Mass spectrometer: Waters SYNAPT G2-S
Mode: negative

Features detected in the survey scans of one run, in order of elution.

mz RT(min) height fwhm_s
627.412 4.56 1.4e2 32
397.332 4.61 3.1e2 187
612.395 4.61 2.3e2 21
240.027 4.61 1.9e2 116
215.129 4.61 1.8e2 55
299.151 4.61 1.6e2 66
130.993 4.67 2.1e2 21
565.322 4.67 1.6e2 70
379.215 4.67 1.2e2 29
219.102 4.72 2.8e2 128
413.195 4.72 2.0e2 41
157.932 4.72 1.8e2 29
285.134 4.72 1.7e2 32
485.283 4.72 1.6e2 29
489.298 4.72 1.5e2 26
261.039 4.72 1.5e2 41
68.995 4.72 1.5e2 32
267.233 4.72 1.4e2 41
287.149 4.72 1.4e2 18
772.511 4.77 3.5e2 15
249.151 4.77 3.1e2 328
381.195 4.77 2.6e2 306
193.089 4.77 2.1e2 133
401.123 4.77 2.1e2 61
153.973 4.77 1.6e2 26
510.313 4.77 1.5e2 69
341.142 4.77 1.5e2 29
169.088 4.77 1.4e2 55
116.922 4.82 3.2e2 321
395.263 4.82 2.5e2 38
571.348 4.82 1.9e2 49
167.107 4.82 1.8e2 261
962.649 4.90 3.8e2 101
217.110 4.90 1.6e2 58
172.989 4.90 1.6e2 20
527.320 4.95 2.1e2 23
411.220 4.95 2.1e2 21
186.113 4.95 1.9e2 203
86.986 4.95 1.8e2 38
286.145 4.95 1.8e2 61
143.988 4.95 1.8e2 104
269.177 4.95 1.6e2 26
316.948 4.95 1.5e2 21
792.494 5.00 4.1e2 64
409.311 5.00 2.4e2 93
323.124 5.00 1.9e2 32
311.296 5.00 1.8e2 69
327.127 5.00 1.8e2 90
189.057 5.00 1.6e2 35
463.306 5.00 1.6e2 15
443.300 5.00 1.4e2 20
329.235 5.00 1.3e2 26
337.170 5.05 2.2e2 87
156.894 5.05 1.9e2 64
136.984 5.05 1.8e2 58
629.131 5.05 1.5e2 26
295.187 5.10 2.3e2 26
267.197 5.10 1.9e2 29
181.013 5.10 1.8e2 37
166.926 5.10 1.8e2 40
280.967 5.10 1.7e2 15
398.232 5.10 1.5e2 41
520.379 5.10 1.5e2 58
725.510 5.10 1.4e2 34
304.914 5.15 2.8e2 289
171.103 5.15 2.2e2 87
968.666 5.15 2.1e2 67
339.180 5.15 2.0e2 46
168.031 5.15 2.0e2 43
251.130 5.15 1.9e2 64
323.154 5.15 1.8e2 171
178.978 5.15 1.7e2 18
655.422 5.15 1.7e2 66
738.491 5.15 1.6e2 23
397.335 5.20 2.8e2 35
544.314 5.20 2.5e2 43
387.286 5.20 2.2e2 87
336.231 5.20 2.2e2 38
441.302 5.20 1.9e2 200
204.971 5.25 4.1e2 321
533.386 5.25 3.0e2 122
313.104 5.25 2.0e2 84
275.169 5.25 1.6e2 15
485.282 5.25 1.6e2 14
365.154 5.25 1.4e2 44
222.041 5.25 1.4e2 23
439.272 5.25 1.3e2 41
571.346 5.25 1.2e2 29
514.323 5.30 2.2e2 93
410.161 5.30 2.0e2 122
327.162 5.30 1.5e2 26
251.018 5.30 1.4e2 61
963.651 5.38 3.5e2 55
716.475 5.38 3.2e2 136
1031.578 5.38 2.5e2 238
395.173 5.38 2.0e2 29
250.147 5.38 2.0e2 43
249.034 5.38 1.8e2 26
229.090 5.38 1.8e2 154
292.985 5.38 1.7e2 20
